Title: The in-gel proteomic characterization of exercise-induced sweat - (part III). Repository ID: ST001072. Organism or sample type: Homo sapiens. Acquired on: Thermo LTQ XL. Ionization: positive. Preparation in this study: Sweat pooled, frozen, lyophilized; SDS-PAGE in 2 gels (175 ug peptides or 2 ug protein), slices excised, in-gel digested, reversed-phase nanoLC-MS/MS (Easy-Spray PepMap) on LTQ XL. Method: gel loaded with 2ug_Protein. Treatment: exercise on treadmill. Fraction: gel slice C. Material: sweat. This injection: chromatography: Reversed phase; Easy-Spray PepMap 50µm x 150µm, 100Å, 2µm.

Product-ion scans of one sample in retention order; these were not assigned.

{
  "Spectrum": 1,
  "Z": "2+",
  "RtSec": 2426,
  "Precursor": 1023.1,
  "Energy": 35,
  "mz": [638.3, 712.5, 713.6, 748.5, 752.4, 841.5, 893.8, 923.2, 970.6, 1004.6, 1005.4, 1006.1, 1069.6, 1075.6, 1275.8, 1276.8, 1279.8, 1280.8, 1333.8, 1386.8, 1408.8, 1518.8],
  "RelativeIntensity": [14, 20, 8, 9, 10, 11, 12, 9, 15, 8, 9, 8, 10, 10, 54, 26, 100, 65, 12, 9, 8, 8]
}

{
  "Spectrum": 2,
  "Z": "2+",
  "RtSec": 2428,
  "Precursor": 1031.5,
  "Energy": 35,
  "mz": [736.5, 833.7, 865.2, 890.3, 947.9, 951.5, 964.5, 967.8, 983.5, 1013.4, 1014.2, 1111.6, 1112.7, 1226.6, 1297.7, 1298.7, 1368.7, 1369.6, 1657.8, 1666.0, 1666.9, 1755.9],
  "RelativeIntensity": [23, 69, 19, 100, 32, 33, 19, 16, 16, 18, 30, 59, 21, 21, 41, 30, 44, 31, 17, 66, 47, 20]
}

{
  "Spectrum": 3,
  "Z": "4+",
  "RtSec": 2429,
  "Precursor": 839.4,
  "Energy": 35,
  "mz": [626.4, 685.5, 719.6, 758.6, 764.9, 767.0, 770.7, 775.7, 794.6, 808.4, 813.5, 821.4, 822.3, 823.2, 826.0, 830.9, 831.6, 860.6, 960.7, 987.9, 1016.6, 1299.1],
  "RelativeIntensity": [27, 28, 21, 56, 18, 25, 72, 53, 17, 42, 22, 32, 72, 32, 100, 55, 20, 25, 37, 20, 19, 30]
}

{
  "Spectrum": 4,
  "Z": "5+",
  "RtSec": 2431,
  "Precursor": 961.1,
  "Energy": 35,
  "mz": [529.4, 571.4, 653.6, 746.5, 897.0, 897.7, 902.9, 903.6, 911.8, 919.1, 925.5, 926.6, 933.6, 941.4, 942.6, 943.7, 944.7, 1144.2, 1148.5, 1176.7, 1204.1, 1237.0],
  "RelativeIntensity": [7, 6, 10, 10, 21, 28, 11, 16, 7, 9, 11, 14, 6, 8, 17, 52, 29, 12, 24, 6, 100, 6]
}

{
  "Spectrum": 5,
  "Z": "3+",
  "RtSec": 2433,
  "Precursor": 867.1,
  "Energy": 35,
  "mz": [515.2, 626.4, 627.1, 628.1, 685.5, 719.5, 720.2, 776.2, 813.6, 831.7, 840.3, 855.6, 896.0, 904.8, 960.6, 978.1, 978.8, 1034.9, 1099.5, 1145.6, 1179.4, 1330.8],
  "RelativeIntensity": [16, 30, 20, 29, 16, 44, 17, 33, 18, 22, 47, 70, 16, 99, 51, 100, 75, 74, 51, 25, 59, 20]
}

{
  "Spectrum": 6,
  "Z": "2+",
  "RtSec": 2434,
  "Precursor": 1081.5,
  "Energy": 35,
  "mz": [693.3, 808.5, 831.4, 849.7, 893.2, 909.4, 910.4, 989.4, 1008.6, 1009.6, 1063.9, 1154.9, 1155.7, 1156.6, 1226.7, 1227.7, 1235.5, 1313.7, 1314.8, 1499.8, 1697.8, 1698.8],
  "RelativeIntensity": [34, 38, 18, 39, 28, 100, 24, 17, 54, 16, 37, 15, 62, 17, 31, 14, 22, 80, 28, 21, 43, 33]
}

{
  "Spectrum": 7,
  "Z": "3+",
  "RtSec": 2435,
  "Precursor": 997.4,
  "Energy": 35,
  "mz": [780.5, 781.2, 795.5, 797.5, 854.1, 858.1, 866.5, 905.7, 914.4, 915.0, 979.7, 1054.3, 1063.2, 1098.4, 1163.7, 1164.7, 1276.7, 1314.9, 1379.5, 1391.7, 1431.6, 1559.8],
  "RelativeIntensity": [26, 13, 11, 9, 9, 20, 16, 25, 52, 22, 8, 9, 11, 8, 100, 27, 15, 15, 8, 8, 27, 14]
}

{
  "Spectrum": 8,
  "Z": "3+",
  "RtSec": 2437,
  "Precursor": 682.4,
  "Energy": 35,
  "mz": [247.1, 356.8, 438.3, 638.2, 667.6, 704.7, 712.5, 713.5, 778.0, 778.7, 841.6, 842.5, 843.2, 893.6, 900.3, 950.3, 970.6, 974.0, 1075.7],
  "RelativeIntensity": [4, 9, 5, 7, 15, 6, 27, 7, 7, 6, 7, 8, 5, 5, 100, 8, 6, 6, 7]
}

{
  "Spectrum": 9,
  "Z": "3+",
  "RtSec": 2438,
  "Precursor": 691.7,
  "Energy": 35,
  "mz": [356.8, 438.3, 666.4, 667.5, 673.3, 674.3, 681.6, 682.7, 712.5, 713.5, 778.3, 841.5, 856.9, 905.0, 914.3, 964.0, 964.8, 970.5, 987.9, 1103.5, 1232.9, 1361.7],
  "RelativeIntensity": [9, 6, 7, 5, 7, 7, 6, 10, 36, 8, 15, 11, 16, 5, 100, 10, 7, 7, 8, 6, 4, 5]
}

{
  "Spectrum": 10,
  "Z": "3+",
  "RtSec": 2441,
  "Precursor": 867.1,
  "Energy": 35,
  "mz": [626.7, 628.3, 719.8, 776.3, 813.6, 831.6, 840.0, 840.7, 848.4, 855.7, 904.6, 905.3, 960.7, 978.5, 1034.6, 1035.3, 1099.1, 1099.8, 1145.6, 1179.1, 1179.8, 1330.6],
  "RelativeIntensity": [28, 14, 40, 26, 12, 17, 18, 17, 13, 53, 38, 28, 34, 100, 24, 28, 16, 19, 13, 20, 30, 13]
}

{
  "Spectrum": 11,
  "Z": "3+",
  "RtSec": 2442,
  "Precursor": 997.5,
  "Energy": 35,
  "mz": [582.6, 780.5, 781.1, 795.4, 797.5, 858.1, 866.5, 905.5, 906.1, 914.6, 976.5, 979.7, 1054.2, 1063.3, 1098.5, 1163.6, 1164.7, 1276.7, 1391.7, 1431.5, 1432.6, 1559.8],
  "RelativeIntensity": [8, 18, 11, 10, 10, 19, 18, 14, 20, 74, 8, 8, 8, 13, 9, 100, 28, 16, 11, 25, 10, 14]
}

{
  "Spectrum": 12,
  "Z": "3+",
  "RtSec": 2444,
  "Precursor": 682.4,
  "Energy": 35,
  "mz": [356.7, 438.4, 638.2, 667.3, 668.1, 704.6, 712.5, 713.6, 778.2, 841.5, 842.7, 893.7, 900.3, 949.9, 950.6, 970.5, 973.9, 976.5, 1075.6],
  "RelativeIntensity": [7, 5, 6, 11, 5, 7, 27, 5, 12, 6, 9, 6, 100, 6, 5, 8, 6, 4, 5]
}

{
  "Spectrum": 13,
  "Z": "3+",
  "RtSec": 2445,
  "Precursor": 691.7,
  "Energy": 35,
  "mz": [356.9, 627.5, 640.6, 648.6, 649.6, 659.2, 673.1, 674.3, 681.6, 682.6, 704.7, 712.5, 713.5, 841.7, 905.3, 907.9, 914.0, 914.6, 964.3, 970.6, 987.7, 1103.7],
  "RelativeIntensity": [17, 14, 8, 13, 9, 9, 43, 41, 12, 35, 8, 69, 10, 11, 8, 14, 100, 65, 29, 10, 12, 10]
}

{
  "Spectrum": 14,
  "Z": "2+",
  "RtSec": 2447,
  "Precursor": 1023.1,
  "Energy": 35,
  "mz": [638.3, 712.5, 752.4, 770.4, 841.6, 842.8, 970.6, 971.6, 1001.2, 1004.4, 1005.0, 1005.6, 1075.6, 1275.8, 1276.9, 1279.8, 1280.8, 1333.5, 1334.5, 1403.8, 1407.8, 1518.7],
  "RelativeIntensity": [8, 19, 10, 12, 8, 10, 15, 7, 8, 10, 7, 15, 9, 54, 27, 100, 58, 13, 12, 7, 11, 8]
}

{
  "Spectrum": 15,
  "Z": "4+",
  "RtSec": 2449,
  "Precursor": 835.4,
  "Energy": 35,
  "mz": [605.9, 653.6, 658.1, 758.5, 759.7, 765.5, 780.2, 803.2, 817.1, 818.0, 822.3, 855.3, 891.1, 932.7, 951.1, 1008.7, 1009.3, 1045.7, 1065.3, 1204.5, 1247.7, 1291.1],
  "RelativeIntensity": [17, 18, 19, 59, 45, 100, 66, 66, 35, 22, 86, 31, 17, 27, 22, 66, 23, 18, 29, 23, 17, 28]
}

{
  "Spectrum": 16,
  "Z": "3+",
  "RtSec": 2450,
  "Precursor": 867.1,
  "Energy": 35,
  "mz": [626.5, 627.3, 628.2, 719.5, 720.1, 776.2, 813.7, 840.1, 848.6, 849.6, 855.7, 904.6, 905.2, 960.7, 978.1, 978.7, 1034.7, 1035.3, 1099.5, 1145.6, 1179.2, 1179.9],
  "RelativeIntensity": [34, 19, 25, 45, 23, 34, 20, 39, 27, 23, 74, 59, 34, 56, 100, 65, 50, 36, 41, 25, 39, 25]
}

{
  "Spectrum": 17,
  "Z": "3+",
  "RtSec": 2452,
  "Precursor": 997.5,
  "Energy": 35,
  "mz": [780.6, 795.4, 797.4, 849.1, 854.1, 858.0, 866.4, 897.1, 905.3, 906.0, 914.6, 979.6, 1097.7, 1098.5, 1163.7, 1164.7, 1276.7, 1391.6, 1431.6, 1432.7, 1559.8, 1827.8],
  "RelativeIntensity": [39, 12, 15, 9, 10, 20, 17, 9, 12, 25, 78, 11, 9, 10, 100, 32, 16, 10, 31, 11, 11, 8]
}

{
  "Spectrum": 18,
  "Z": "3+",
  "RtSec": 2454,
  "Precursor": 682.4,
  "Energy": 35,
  "mz": [356.8, 638.3, 664.3, 667.6, 673.2, 704.8, 712.5, 713.5, 778.3, 841.6, 842.8, 891.3, 893.8, 900.3, 950.1, 970.6, 973.9, 1075.6],
  "RelativeIntensity": [9, 7, 7, 19, 6, 8, 26, 7, 13, 8, 12, 5, 5, 100, 6, 8, 7, 6]
}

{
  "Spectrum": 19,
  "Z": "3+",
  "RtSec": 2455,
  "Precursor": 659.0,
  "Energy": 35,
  "mz": [247.1, 448.3, 451.3, 461.4, 524.8, 554.4, 555.1, 561.9, 588.4, 623.2, 671.3, 672.1, 729.2, 735.5, 786.4, 787.1, 797.6, 842.0, 850.9, 851.7, 921.6, 1107.6],
  "RelativeIntensity": [38, 82, 33, 24, 23, 45, 36, 100, 45, 56, 87, 91, 50, 35, 65, 62, 94, 24, 22, 22, 26, 35]
}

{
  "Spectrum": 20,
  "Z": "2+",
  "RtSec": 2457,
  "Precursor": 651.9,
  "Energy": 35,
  "mz": [246.1, 316.2, 357.2, 375.3, 446.3, 544.3, 559.6, 672.6, 726.3, 744.3, 759.5, 839.4, 857.5, 874.5, 910.4, 928.4, 987.6, 1039.5, 1057.5, 1102.7, 1138.4, 1156.7],
  "RelativeIntensity": [13, 24, 13, 24, 41, 18, 36, 13, 16, 16, 36, 17, 20, 76, 16, 25, 31, 12, 21, 100, 12, 21]
}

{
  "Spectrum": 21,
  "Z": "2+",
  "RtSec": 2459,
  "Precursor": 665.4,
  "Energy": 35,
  "mz": [228.0, 246.3, 343.1, 357.4, 375.4, 446.3, 456.3, 559.4, 571.3, 646.5, 647.5, 655.5, 656.6, 759.6, 874.5, 882.4, 955.5, 987.6, 1082.6, 1084.6, 1102.6, 1183.7],
  "RelativeIntensity": [20, 17, 15, 12, 19, 37, 11, 28, 9, 45, 38, 83, 10, 20, 49, 17, 10, 42, 24, 18, 100, 10]
}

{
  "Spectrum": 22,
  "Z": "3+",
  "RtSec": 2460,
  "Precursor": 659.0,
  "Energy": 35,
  "mz": [247.1, 415.6, 448.0, 451.3, 461.4, 524.6, 554.4, 561.8, 588.4, 623.1, 628.0, 640.3, 641.3, 671.6, 728.9, 735.5, 786.5, 797.4, 842.1, 851.1, 921.6, 1107.6],
  "RelativeIntensity": [24, 12, 38, 22, 16, 16, 35, 50, 28, 38, 12, 32, 18, 100, 23, 19, 77, 93, 13, 24, 22, 27]
}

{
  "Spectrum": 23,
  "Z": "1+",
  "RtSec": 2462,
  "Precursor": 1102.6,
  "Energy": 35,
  "mz": [446.3, 496.1, 526.4, 544.4, 559.3, 595.3, 611.5, 639.2, 657.4, 710.4, 726.2, 728.4, 744.3, 759.5, 839.5, 843.4, 857.3, 938.4, 956.5, 987.7, 1084.6, 1085.6],
  "RelativeIntensity": [37, 20, 33, 28, 38, 29, 21, 23, 37, 32, 23, 43, 26, 100, 49, 22, 61, 22, 41, 60, 69, 64]
}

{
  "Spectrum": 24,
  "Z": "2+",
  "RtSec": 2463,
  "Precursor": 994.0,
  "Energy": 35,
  "mz": [515.3, 602.4, 862.5, 863.3, 871.8, 901.4, 910.3, 919.3, 928.0, 928.6, 958.5, 975.7, 976.6, 977.7, 1204.0, 1298.7, 1385.8, 1386.8, 1454.8, 1455.9, 1472.8, 1474.0],
  "RelativeIntensity": [33, 13, 15, 17, 26, 15, 30, 60, 19, 26, 16, 54, 100, 13, 41, 19, 48, 17, 35, 17, 59, 24]
}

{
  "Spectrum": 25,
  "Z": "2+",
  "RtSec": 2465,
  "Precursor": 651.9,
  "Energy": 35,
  "mz": [316.2, 357.3, 375.3, 446.3, 544.2, 559.5, 633.1, 634.1, 672.5, 708.2, 726.3, 744.4, 759.5, 839.3, 857.5, 874.5, 928.6, 987.7, 1039.4, 1057.4, 1102.6, 1156.6],
  "RelativeIntensity": [21, 10, 13, 39, 17, 36, 10, 11, 11, 10, 15, 14, 34, 21, 19, 71, 15, 23, 11, 23, 100, 20]
}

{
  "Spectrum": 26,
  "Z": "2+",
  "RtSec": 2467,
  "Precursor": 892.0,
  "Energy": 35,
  "mz": [355.2, 454.3, 579.3, 583.4, 597.4, 678.3, 696.4, 728.6, 770.9, 859.5, 861.0, 869.6, 870.4, 872.9, 873.9, 874.6, 880.3, 962.6, 1087.6, 1132.1, 1186.7, 1372.8],
  "RelativeIntensity": [4, 5, 7, 5, 6, 8, 33, 7, 53, 5, 5, 6, 6, 9, 19, 6, 5, 4, 100, 6, 22, 4]
}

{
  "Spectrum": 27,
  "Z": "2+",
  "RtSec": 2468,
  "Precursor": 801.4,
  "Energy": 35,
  "mz": [556.4, 643.4, 670.5, 714.5, 718.9, 727.9, 728.6, 742.7, 772.7, 782.7, 783.8, 791.8, 843.6, 959.1, 971.5, 972.6, 1084.6, 1171.6, 1172.7, 1270.8, 1357.8, 1358.8],
  "RelativeIntensity": [18, 36, 20, 40, 19, 18, 14, 11, 12, 23, 49, 13, 56, 11, 69, 16, 35, 100, 38, 12, 28, 11]
}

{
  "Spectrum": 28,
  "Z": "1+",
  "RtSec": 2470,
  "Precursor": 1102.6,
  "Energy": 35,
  "mz": [446.2, 496.2, 525.9, 544.0, 710.4, 728.4, 759.6, 825.1, 839.2, 843.4, 857.4, 938.7, 987.6, 1063.8, 1065.6, 1071.1, 1072.0, 1079.3, 1083.8, 1084.8, 1085.7, 1086.6],
  "RelativeIntensity": [20, 20, 17, 19, 29, 18, 51, 16, 25, 17, 44, 24, 36, 16, 16, 24, 20, 16, 47, 100, 34, 19]
}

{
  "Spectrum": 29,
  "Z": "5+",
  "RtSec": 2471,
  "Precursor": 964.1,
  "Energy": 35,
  "mz": [653.6, 738.5, 746.4, 747.3, 818.3, 902.8, 903.5, 911.3, 931.7, 934.5, 937.7, 946.6, 1147.7, 1151.8, 1152.4, 1171.8, 1172.5, 1180.4, 1203.6, 1204.3, 1241.6, 1308.7],
  "RelativeIntensity": [7, 7, 7, 9, 9, 5, 22, 7, 5, 5, 6, 13, 11, 13, 19, 9, 5, 5, 26, 100, 5, 11]
}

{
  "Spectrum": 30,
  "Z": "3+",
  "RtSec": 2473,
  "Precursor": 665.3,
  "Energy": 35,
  "mz": [402.3, 502.0, 516.4, 561.5, 566.5, 595.3, 610.2, 629.4, 630.5, 647.2, 653.5, 674.6, 683.5, 740.1, 776.6, 797.1, 854.2, 855.4, 863.6, 874.6, 910.7, 1102.6],
  "RelativeIntensity": [16, 37, 72, 17, 46, 23, 40, 100, 20, 23, 18, 29, 33, 95, 19, 20, 34, 17, 24, 18, 43, 36]
}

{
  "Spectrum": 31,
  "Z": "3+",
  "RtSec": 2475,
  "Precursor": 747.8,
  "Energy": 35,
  "mz": [472.8, 689.3, 693.3, 700.7, 711.4, 729.4, 730.3, 806.7, 857.3, 906.6, 907.2, 941.3, 950.3, 1006.9, 1042.4],
  "RelativeIntensity": [8, 6, 4, 28, 6, 11, 4, 17, 55, 24, 11, 5, 100, 22, 18]
}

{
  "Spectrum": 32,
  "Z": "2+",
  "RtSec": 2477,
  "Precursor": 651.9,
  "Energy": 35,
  "mz": [316.2, 375.3, 429.2, 446.3, 544.2, 559.4, 633.1, 634.2, 726.5, 744.5, 759.6, 839.3, 857.5, 874.6, 910.6, 987.7, 1039.5, 1057.4, 1102.2, 1102.8, 1138.6, 1156.4],
  "RelativeIntensity": [34, 20, 27, 58, 22, 56, 62, 38, 21, 20, 49, 31, 29, 97, 21, 61, 22, 22, 37, 100, 22, 35]
}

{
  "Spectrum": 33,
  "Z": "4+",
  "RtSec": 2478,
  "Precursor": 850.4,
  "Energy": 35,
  "mz": [392.9, 751.7, 784.5, 785.5, 786.6, 806.0, 827.7, 830.2, 832.5, 833.7, 866.1, 866.8, 872.7, 984.6, 1052.2, 1126.9, 1147.6, 1249.8, 1250.4, 1259.0, 1308.2, 1308.9],
  "RelativeIntensity": [4, 41, 100, 27, 5, 15, 5, 5, 7, 15, 5, 71, 69, 6, 8, 32, 8, 14, 9, 5, 9, 10]
}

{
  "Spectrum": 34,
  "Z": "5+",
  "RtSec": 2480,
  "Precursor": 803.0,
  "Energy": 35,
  "mz": [575.5, 751.7, 785.5, 851.0, 897.3, 922.2, 950.1, 953.8, 954.4, 979.1],
  "RelativeIntensity": [4, 14, 4, 10, 29, 16, 5, 10, 100, 4]
}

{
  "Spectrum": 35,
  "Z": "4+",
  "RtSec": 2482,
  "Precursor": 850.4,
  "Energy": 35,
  "mz": [392.7, 751.6, 784.4, 785.4, 806.0, 814.2, 833.6, 837.8, 839.6, 866.6, 872.7, 984.5, 1052.2, 1126.6, 1127.2, 1147.6, 1208.5, 1249.7, 1250.4, 1308.5],
  "RelativeIntensity": [5, 36, 100, 19, 12, 4, 14, 5, 5, 66, 52, 6, 5, 18, 13, 6, 6, 11, 8, 15]
}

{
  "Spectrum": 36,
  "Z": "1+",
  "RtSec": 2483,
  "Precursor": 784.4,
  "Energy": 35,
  "mz": [572.3, 766.5, 767.5],
  "RelativeIntensity": [100, 5, 7]
}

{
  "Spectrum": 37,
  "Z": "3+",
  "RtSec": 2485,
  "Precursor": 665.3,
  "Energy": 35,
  "mz": [446.3, 501.8, 516.3, 559.4, 561.6, 566.3, 595.3, 609.7, 629.4, 630.6, 647.1, 648.2, 656.2, 683.3, 739.8, 740.5, 776.5, 854.2, 855.5, 874.6, 910.9, 1102.6],
  "RelativeIntensity": [20, 23, 52, 17, 16, 48, 21, 23, 100, 23, 47, 24, 22, 27, 44, 24, 22, 35, 17, 31, 24, 65]
}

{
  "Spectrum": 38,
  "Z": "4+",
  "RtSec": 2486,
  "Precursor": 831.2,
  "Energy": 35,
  "mz": [596.6, 719.3, 758.4, 759.5, 760.6, 773.1, 785.2, 798.3, 804.5, 814.4, 816.5, 818.4, 819.1, 862.7, 882.1, 916.8, 944.3, 1001.8, 1031.8, 1032.7, 1058.4, 1108.5],
  "RelativeIntensity": [25, 22, 48, 38, 22, 36, 21, 29, 24, 32, 30, 83, 34, 23, 24, 41, 32, 100, 22, 24, 43, 23]
}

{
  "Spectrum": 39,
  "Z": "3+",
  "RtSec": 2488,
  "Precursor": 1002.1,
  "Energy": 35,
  "mz": [780.7, 860.9, 865.2, 866.4, 877.2, 912.8, 921.4, 922.2, 961.9, 972.8, 984.8, 1061.3, 1105.9, 1163.6, 1164.7, 1276.7, 1322.0, 1391.6, 1445.6, 1446.5, 1559.8, 1560.9],
  "RelativeIntensity": [53, 10, 24, 21, 30, 19, 40, 33, 17, 71, 12, 12, 11, 100, 41, 13, 11, 12, 21, 15, 19, 10]
}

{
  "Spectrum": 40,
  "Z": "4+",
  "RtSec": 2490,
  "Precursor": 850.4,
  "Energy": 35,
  "mz": [392.7, 671.4, 751.5, 784.4, 785.5, 806.0, 832.4, 833.6, 837.7, 866.7, 872.7, 961.3, 984.6, 1026.2, 1052.1, 1077.4, 1126.9, 1147.7, 1249.5, 1250.2, 1308.3, 1416.8],
  "RelativeIntensity": [9, 6, 40, 100, 22, 10, 14, 24, 12, 75, 61, 6, 6, 7, 6, 7, 33, 9, 10, 9, 17, 6]
}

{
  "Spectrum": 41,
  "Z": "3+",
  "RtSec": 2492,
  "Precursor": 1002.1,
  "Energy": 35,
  "mz": [780.7, 795.4, 829.7, 864.8, 866.6, 877.2, 913.0, 921.8, 962.1, 972.7, 978.6, 983.6, 984.4, 1045.8, 1061.0, 1163.6, 1164.7, 1187.7, 1276.7, 1386.5, 1445.6, 1559.8],
  "RelativeIntensity": [44, 12, 12, 10, 16, 30, 13, 39, 25, 57, 10, 13, 17, 11, 10, 100, 27, 12, 18, 10, 16, 21]
}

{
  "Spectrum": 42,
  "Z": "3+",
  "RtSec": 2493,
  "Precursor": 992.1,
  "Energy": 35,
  "mz": [780.6, 795.5, 797.4, 840.9, 846.2, 850.0, 866.6, 897.7, 906.4, 907.0, 1055.2, 1090.4, 1163.6, 1164.6, 1276.7, 1284.6, 1306.9, 1371.4, 1415.7, 1416.7, 1559.8, 1560.9],
  "RelativeIntensity": [56, 14, 9, 8, 10, 16, 17, 27, 54, 24, 14, 12, 100, 22, 10, 9, 16, 13, 41, 14, 20, 9]
}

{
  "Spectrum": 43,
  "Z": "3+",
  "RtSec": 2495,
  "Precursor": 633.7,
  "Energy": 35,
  "mz": [432.4, 433.0, 454.2, 468.2, 468.9, 482.9, 512.4, 518.2, 519.1, 581.5, 615.1, 694.4, 701.5, 768.3, 841.8, 864.5, 877.0, 935.6, 936.6, 964.6, 965.6, 1035.6],
  "RelativeIntensity": [9, 45, 9, 100, 18, 92, 11, 11, 8, 13, 12, 20, 12, 8, 7, 12, 7, 48, 13, 76, 19, 7]
}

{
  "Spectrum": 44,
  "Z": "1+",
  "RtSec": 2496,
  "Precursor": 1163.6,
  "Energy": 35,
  "mz": [440.3, 509.3, 537.2, 555.3, 609.4, 656.5, 684.4, 701.7, 702.5, 724.5, 783.5, 795.4, 801.3, 866.5, 912.6, 930.5, 979.6, 999.5, 1017.5, 1035.5, 1127.6, 1145.5],
  "RelativeIntensity": [8, 7, 18, 21, 48, 7, 18, 9, 11, 17, 16, 13, 20, 14, 14, 27, 15, 12, 23, 13, 11, 100]
}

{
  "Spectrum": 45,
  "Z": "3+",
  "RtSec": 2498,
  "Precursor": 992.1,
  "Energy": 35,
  "mz": [582.6, 780.5, 781.2, 795.5, 849.7, 850.5, 866.5, 897.8, 898.6, 906.4, 907.1, 1046.4, 1091.2, 1163.6, 1164.7, 1276.6, 1307.2, 1371.9, 1415.6, 1416.6, 1559.9, 1560.9],
  "RelativeIntensity": [15, 44, 27, 14, 10, 10, 17, 25, 8, 53, 38, 8, 9, 100, 40, 11, 9, 10, 46, 20, 20, 9]
}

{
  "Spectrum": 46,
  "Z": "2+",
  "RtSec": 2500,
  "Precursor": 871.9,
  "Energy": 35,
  "mz": [380.2, 381.3, 607.1, 680.8, 803.7, 863.0, 863.7, 964.6, 987.5, 1035.6, 1100.6, 1198.7, 1213.6, 1345.7, 1346.7, 1360.8, 1361.8, 1508.2, 1508.9, 1509.8, 1578.8, 1579.8],
  "RelativeIntensity": [81, 11, 6, 10, 24, 100, 29, 11, 6, 7, 6, 7, 8, 96, 54, 7, 7, 18, 49, 34, 7, 6]
}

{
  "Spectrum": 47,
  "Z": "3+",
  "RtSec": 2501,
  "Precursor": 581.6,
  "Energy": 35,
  "mz": [365.2, 390.3, 483.0, 512.4, 518.5, 545.4, 560.0, 616.5, 625.4, 690.1, 708.3, 738.5, 763.6, 779.4, 780.4, 799.1, 964.6, 965.6, 1005.4],
  "RelativeIntensity": [4, 9, 100, 18, 6, 5, 20, 23, 11, 11, 10, 6, 5, 45, 13, 9, 13, 5, 7]
}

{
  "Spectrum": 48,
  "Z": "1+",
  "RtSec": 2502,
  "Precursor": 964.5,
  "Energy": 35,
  "mz": [340.2, 365.4, 453.2, 512.3, 555.5, 572.5, 592.4, 600.4, 625.4, 671.3, 702.4, 719.4, 729.4, 738.5, 747.4, 773.4, 790.5, 800.4, 818.5, 836.4, 903.5, 946.6],
  "RelativeIntensity": [45, 25, 25, 61, 24, 33, 24, 51, 37, 38, 28, 37, 32, 100, 97, 25, 41, 38, 87, 27, 27, 61]
}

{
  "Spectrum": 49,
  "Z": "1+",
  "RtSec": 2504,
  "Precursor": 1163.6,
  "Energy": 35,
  "mz": [440.2, 491.2, 509.3, 537.3, 555.3, 609.3, 684.4, 702.5, 724.5, 783.5, 795.6, 801.6, 866.6, 912.4, 930.5, 979.6, 999.5, 1017.5, 1035.6, 1048.7, 1127.7, 1145.6],
  "RelativeIntensity": [8, 6, 8, 17, 23, 48, 13, 15, 15, 18, 15, 19, 14, 19, 30, 13, 10, 21, 11, 8, 13, 100]
}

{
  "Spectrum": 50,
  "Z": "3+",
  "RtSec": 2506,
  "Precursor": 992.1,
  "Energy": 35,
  "mz": [582.5, 780.6, 795.5, 841.1, 846.2, 849.9, 866.5, 897.5, 898.2, 906.7, 1046.3, 1055.2, 1090.8, 1163.7, 1164.7, 1276.7, 1306.9, 1371.4, 1415.0, 1415.7, 1416.7, 1559.8],
  "RelativeIntensity": [12, 57, 12, 12, 12, 14, 20, 14, 16, 73, 10, 10, 15, 100, 27, 9, 12, 11, 10, 36, 14, 20]
}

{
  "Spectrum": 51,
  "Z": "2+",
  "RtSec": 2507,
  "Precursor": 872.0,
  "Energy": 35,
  "mz": [380.2, 381.2, 607.4, 680.9, 803.7, 863.2, 964.6, 1198.6, 1213.7, 1214.7, 1345.8, 1346.7, 1360.6, 1361.7, 1508.0, 1508.8, 1509.8, 1578.7, 1579.8],
  "RelativeIntensity": [58, 7, 8, 8, 17, 100, 9, 6, 8, 4, 64, 45, 5, 5, 8, 41, 24, 5, 5]
}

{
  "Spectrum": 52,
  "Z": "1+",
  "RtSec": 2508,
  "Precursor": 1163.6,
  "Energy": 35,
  "mz": [440.3, 537.2, 555.3, 609.4, 684.3, 702.4, 724.5, 783.4, 795.4, 801.6, 866.5, 912.6, 930.6, 979.6, 999.4, 1017.1, 1017.8, 1035.6, 1048.5, 1127.6, 1145.0, 1145.6],
  "RelativeIntensity": [10, 24, 28, 57, 15, 15, 18, 22, 17, 19, 16, 21, 34, 12, 15, 8, 10, 9, 9, 11, 12, 100]
}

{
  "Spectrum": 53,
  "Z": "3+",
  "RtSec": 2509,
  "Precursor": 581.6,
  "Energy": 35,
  "mz": [390.3, 483.0, 512.4, 559.7, 563.3, 564.3, 616.5, 625.3, 690.5, 708.3, 724.5, 738.5, 763.5, 779.4, 780.4, 795.6, 799.1, 866.4, 964.6, 979.6, 1005.5, 1066.6],
  "RelativeIntensity": [9, 100, 22, 17, 8, 7, 27, 11, 7, 12, 9, 7, 7, 49, 13, 20, 10, 20, 12, 18, 8, 7]
}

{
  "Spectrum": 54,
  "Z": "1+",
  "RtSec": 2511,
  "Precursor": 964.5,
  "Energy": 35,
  "mz": [340.3, 365.2, 512.4, 572.5, 600.4, 625.5, 671.5, 702.4, 705.5, 719.4, 729.4, 738.5, 747.4, 773.6, 790.7, 800.6, 818.5, 836.6, 903.4, 928.6, 938.0, 946.6],
  "RelativeIntensity": [30, 31, 61, 36, 49, 35, 36, 27, 29, 33, 24, 97, 89, 24, 28, 31, 99, 23, 85, 41, 21, 100]
}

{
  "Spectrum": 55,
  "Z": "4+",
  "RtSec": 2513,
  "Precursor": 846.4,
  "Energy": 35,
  "mz": [393.0, 528.2, 609.4, 746.3, 784.5, 785.5, 800.4, 822.5, 828.2, 829.2, 834.2, 861.3, 867.3, 1046.9, 1069.0, 1069.8, 1118.8, 1163.6, 1164.7, 1165.7, 1241.9, 1300.4],
  "RelativeIntensity": [5, 5, 5, 20, 100, 19, 6, 5, 15, 4, 6, 66, 57, 7, 7, 7, 29, 34, 16, 6, 17, 19]
}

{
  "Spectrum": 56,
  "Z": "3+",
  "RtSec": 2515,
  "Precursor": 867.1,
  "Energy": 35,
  "mz": [609.4, 626.5, 627.3, 628.3, 719.4, 720.2, 776.3, 831.6, 840.3, 848.6, 849.6, 855.7, 904.6, 905.2, 960.6, 978.1, 978.7, 1034.7, 1035.4, 1099.1, 1099.9, 1179.7],
  "RelativeIntensity": [35, 27, 25, 26, 41, 36, 33, 37, 42, 46, 58, 80, 64, 48, 61, 69, 100, 43, 40, 26, 33, 55]
}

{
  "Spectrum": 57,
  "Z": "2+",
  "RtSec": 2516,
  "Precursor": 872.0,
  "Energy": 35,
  "mz": [380.2, 544.6, 607.2, 688.7, 799.4, 803.5, 853.3, 854.3, 863.0, 964.7, 987.6, 1032.7, 1033.5, 1087.5, 1100.5, 1198.1, 1198.9, 1213.8, 1345.7, 1360.7, 1507.8, 1508.8],
  "RelativeIntensity": [68, 13, 10, 13, 11, 16, 9, 9, 52, 12, 9, 34, 17, 12, 10, 12, 21, 11, 100, 13, 15, 46]
}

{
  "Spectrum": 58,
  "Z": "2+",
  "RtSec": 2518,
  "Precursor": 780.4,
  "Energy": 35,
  "mz": [284.2, 369.3, 380.2, 397.2, 609.3, 642.2, 724.4, 734.3, 751.4, 752.4, 761.4, 762.4, 765.5, 866.5, 951.6, 1066.6, 1145.6, 1163.0, 1163.7, 1164.7, 1276.6, 1391.6],
  "RelativeIntensity": [14, 11, 6, 14, 7, 9, 6, 6, 39, 17, 39, 20, 5, 19, 4, 5, 5, 9, 100, 12, 4, 5]
}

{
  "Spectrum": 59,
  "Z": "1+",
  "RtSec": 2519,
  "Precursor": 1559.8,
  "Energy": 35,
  "mz": [609.5, 765.5, 795.4, 866.6, 930.5, 951.5, 1066.4, 1098.6, 1145.6, 1163.6, 1197.6, 1259.0, 1276.7, 1308.8, 1326.6, 1391.8, 1395.6, 1414.1, 1431.8, 1523.8, 1541.2, 1541.9],
  "RelativeIntensity": [9, 10, 13, 14, 8, 23, 9, 16, 7, 38, 10, 7, 100, 9, 18, 13, 8, 10, 10, 13, 13, 62]
}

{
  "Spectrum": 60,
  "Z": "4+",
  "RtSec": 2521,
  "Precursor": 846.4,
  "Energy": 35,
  "mz": [392.8, 746.3, 784.5, 785.5, 800.6, 828.3, 829.3, 834.2, 861.4, 866.8, 867.4, 984.6, 1047.0, 1069.4, 1118.9, 1163.6, 1164.6, 1200.8, 1241.9, 1300.5],
  "RelativeIntensity": [6, 21, 100, 20, 10, 16, 4, 10, 81, 8, 54, 4, 4, 15, 31, 14, 11, 6, 22, 16]
}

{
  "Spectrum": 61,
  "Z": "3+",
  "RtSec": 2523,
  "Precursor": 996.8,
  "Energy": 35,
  "mz": [582.4, 780.7, 795.5, 811.5, 846.2, 857.1, 866.6, 904.4, 905.2, 913.7, 914.6, 1062.3, 1098.2, 1163.6, 1164.6, 1276.6, 1313.9, 1378.4, 1429.6, 1430.6, 1559.9, 1560.8],
  "RelativeIntensity": [11, 60, 14, 10, 13, 18, 18, 10, 21, 69, 13, 11, 10, 100, 40, 12, 14, 12, 40, 17, 23, 10]
}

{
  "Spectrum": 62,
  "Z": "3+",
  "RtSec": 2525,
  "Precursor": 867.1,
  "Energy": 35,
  "mz": [626.4, 627.2, 628.3, 719.9, 776.4, 813.6, 831.6, 840.3, 848.5, 849.5, 855.8, 904.8, 960.6, 978.1, 978.7, 1034.7, 1035.4, 1099.1, 1099.9, 1145.6, 1179.0, 1179.8],
  "RelativeIntensity": [26, 26, 22, 60, 27, 21, 24, 52, 25, 41, 69, 100, 52, 78, 96, 49, 38, 28, 37, 23, 23, 40]
}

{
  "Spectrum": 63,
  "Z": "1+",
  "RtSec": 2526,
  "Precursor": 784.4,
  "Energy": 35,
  "mz": [572.3, 766.5, 767.5],
  "RelativeIntensity": [100, 8, 8]
}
